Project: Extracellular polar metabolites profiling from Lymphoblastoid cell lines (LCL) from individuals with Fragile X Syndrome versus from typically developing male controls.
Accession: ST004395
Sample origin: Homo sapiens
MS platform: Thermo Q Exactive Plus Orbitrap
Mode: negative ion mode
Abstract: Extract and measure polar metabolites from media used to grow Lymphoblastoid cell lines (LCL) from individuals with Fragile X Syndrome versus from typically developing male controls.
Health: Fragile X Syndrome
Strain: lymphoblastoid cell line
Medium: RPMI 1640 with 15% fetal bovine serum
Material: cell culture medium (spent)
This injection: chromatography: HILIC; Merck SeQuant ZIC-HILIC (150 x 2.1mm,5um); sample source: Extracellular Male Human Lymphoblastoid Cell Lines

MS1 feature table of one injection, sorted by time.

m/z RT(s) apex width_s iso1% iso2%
94.040 665 6.5e4 9 - -
190.061 665 6.3e4 16 - -
176.082 665 6.1e4 42 - -
153.029 665 5.8e4 41 - -
149.054 665 5.6e4 12 - -
172.070 665 5.6e4 10 - -
220.083 665 5.2e4 6 - -
372.971 665 5.1e4 6 - -
238.901 665 4.7e4 6 - -
93.044 665 4.7e4 6 - -
197.082 665 4.5e4 7 - -
212.057 665 4.4e4 7 - -
153.066 665 4.4e4 13 - -
167.057 665 4.3e4 7 - -
175.024 668 6.3e4 12 - -
216.928 669 1.2e5 61 - -
176.935 669 4.5e4 45 - -
158.943 671 9.1e4 20 - -
205.035 672 6.3e4 13 - -
260.892 672 4.9e4 13 - -
196.902 672 4.4e4 18 - -
164.065 672 4.3e4 7 - -
220.899 674 5.0e4 16 - -
118.950 675 8.5e4 22 - -
174.946 675 6.3e4 44 - -
136.961 675 4.6e4 18 - -
162.959 677 9.7e4 16 - -
224.915 677 7.2e4 16 - -
198.917 677 4.6e4 58 - -
122.966 677 4.4e4 22 - -
194.946 678 4.4e4 35 - -
108.019 680 3.9e5 6 - -
81.044 680 3.6e5 76 - -
173.082 680 1.9e5 38 - -
160.062 680 1.3e5 22 - -
205.072 680 1.1e5 20 - -
225.089 680 1.1e5 27 - -
133.059 680 1.0e5 38 - -
151.061 680 8.3e4 28 - -
243.100 680 7.9e4 20 - -
230.104 680 7.0e4 6 - -
94.040 680 6.5e4 6 - -
148.062 680 6.3e4 23 - -
84.019 680 5.6e4 4 - -
79.029 680 5.5e4 26 - -
72.008 680 5.3e4 122 - -
267.100 680 5.1e4 4 - -
119.034 680 5.0e4 6 - -
141.029 680 4.6e4 10 - -
126.030 680 4.4e4 26 - -
222.078 680 4.4e4 11 - -
226.109 680 4.4e4 4 - -
128.070 681 5.8e4 36 - -
238.127 684 5.0e4 60 - -
149.035 685 6.1e4 20 - -
162.959 685 5.0e4 15 - -
252.100 685 4.7e4 20 - -
242.104 686 5.8e4 15 - -
239.105 686 5.6e4 26 - -
224.094 686 4.5e4 20 - -
230.068 686 4.5e4 15 - -
130.040 687 4.1e5 20 - -
159.067 687 3.9e5 45 - -
175.062 687 3.7e5 39 - -
186.078 687 3.3e5 45 - -
189.077 687 2.8e5 45 - -
149.046 687 2.5e5 45 - -
187.062 687 2.4e5 39 - -
172.062 687 2.3e5 29 - -
160.051 687 2.0e5 39 - -
144.056 687 2.0e5 29 - -
198.078 687 1.9e5 38 - -
146.035 687 1.9e5 28 - -
146.071 687 1.8e5 38 - -
216.088 687 1.8e5 38 - -
119.024 687 1.7e5 35 - -
184.062 687 1.6e5 20 - -
116.024 687 1.6e5 22 - -
133.040 687 1.6e5 36 - -
201.077 687 1.6e5 45 - -
190.073 687 1.5e5 35 - -
158.046 687 1.5e5 19 - -
214.073 687 1.5e5 19 - -
213.089 687 1.4e5 26 - -
228.088 687 1.4e5 13 - -
210.078 687 1.3e5 28 - -
188.057 687 1.2e5 20 - -
154.061 687 1.2e5 35 - -
200.093 687 1.1e5 20 - -
120.019 687 1.1e5 29 - -
196.062 687 1.0e5 19 - -
200.057 687 1.0e5 15 - -
212.094 687 9.6e4 45 - -
156.056 687 9.6e4 19 - -
211.073 687 9.3e4 16 - -
161.082 687 9.2e4 36 - -
169.051 687 9.1e4 19 - -
178.061 687 8.8e4 45 - -
89.013 687 8.7e4 19 - -
199.062 687 8.5e4 20 - -
193.072 687 8.4e4 20 - -
159.030 687 8.3e4 15 - -
199.073 687 8.3e4 26 - -
155.035 687 8.3e4 19 - -
204.088 687 7.9e4 45 - -
226.073 687 7.8e4 19 - -
143.035 687 7.6e4 44 - -
172.051 687 7.5e4 17 - -
158.071 687 7.5e4 36 - -
255.100 687 7.4e4 13 - -
176.046 687 7.1e4 36 - -
229.084 687 7.1e4 13 - -
182.046 687 6.8e4 19 - -
185.046 687 6.6e4 19 - -
170.046 687 6.4e4 19 - -
232.084 687 6.2e4 6 - -
203.057 687 6.1e4 25 - -
240.089 687 6.1e4 6 - -
223.073 687 6.0e4 10 - -
215.093 687 6.0e4 15 - -
217.072 687 5.9e4 19 - -
227.104 687 5.9e4 8 - -
144.019 687 5.6e4 13 - -
180.077 687 5.4e4 28 - -
212.057 687 5.2e4 15 - -
117.045 687 5.2e4 17 - -
115.029 687 5.2e4 16 - -
218.068 687 4.9e4 17 - -
201.089 687 4.7e4 13 - -
189.041 687 4.6e4 45 - -
282.111 687 4.6e4 9 - -
172.070 687 4.3e4 22 - -
207.088 687 4.3e4 9 - -
183.067 688 1.2e5 20 - -
93.008 690 2.6e5 28 - -
191.093 690 8.4e4 57 - -
131.085 690 5.9e4 6 - -
115.919 690 5.6e4 22 - -
149.054 690 4.4e4 19 - -
251.041 691 2.7e5 22 - -
117.020 691 9.3e4 16 - -
76.003 691 9.3e4 7 - -
131.076 691 8.9e4 7 - -
319.092 691 7.3e4 13 - -
405.113 691 7.1e4 13 - -
162.030 691 6.4e4 20 - -
131.089 691 5.2e4 9 - -
220.083 691 4.5e4 13 - -
171.074 693 1.5e5 19 - -
161.092 693 6.3e4 15 - -
325.147 693 4.3e4 10 - -
285.154 693 2.5e5 20 12 -
132.078 696 1.1e5 16 - -
371.000 696 6.1e4 22 - -
277.039 696 5.7e4 21 - -
205.012 696 4.3e4 22 - -
273.023 697 7.9e4 24 - -
100.932 697 4.5e4 20 - -
272.078 697 8.5e4 60 - -
216.060 698 1.1e5 28 - -
131.087 698 7.7e4 13 - -
147.029 700 1.6e5 15 - -
94.003 701 1.3e5 6 - -
237.089 701 7.7e4 3 - -
172.051 701 7.1e4 20 - -
241.084 701 6.6e4 6 - -
253.084 701 6.1e4 6 - -
188.093 701 5.7e4 4 - -
244.084 701 5.4e4 6 - -
123.030 701 4.8e4 17 - -
290.088 703 1.5e5 39 15 -
129.018 709 1.5e5 19 - -
94.003 709 8.2e4 12 - -
149.035 709 5.4e4 13 - -
197.082 709 4.5e4 19 - -
218.104 709 4.5e4 10 - -
135.030 712 8.5e4 15 - -
199.073 712 6.5e4 13 - -
242.873 712 5.1e4 36 - -
104.024 712 4.8e4 10 - -
123.019 713 1.4e5 72 - -
74.992 713 8.9e4 131 - -
117.020 713 7.5e4 13 - -
174.078 713 7.3e4 15 - -
172.070 713 4.9e4 9 - -
219.088 713 4.7e4 15 - -
158.054 713 4.7e4 12 - -
233.030 717 5.4e4 13 - -
156.894 717 4.5e4 77 - -
159.113 720 1.6e5 19 - -
260.892 720 4.3e4 36 - -
159.893 723 5.6e4 105 - -
136.050 728 4.0e5 32 - -
143.107 728 2.6e5 274 - -
174.066 728 1.1e5 16 - -
199.073 728 6.1e4 9 - -
188.093 728 5.0e4 9 - -
228.931 729 8.2e4 50 - -
203.057 729 6.6e4 28 - -
172.051 729 6.3e4 15 - -
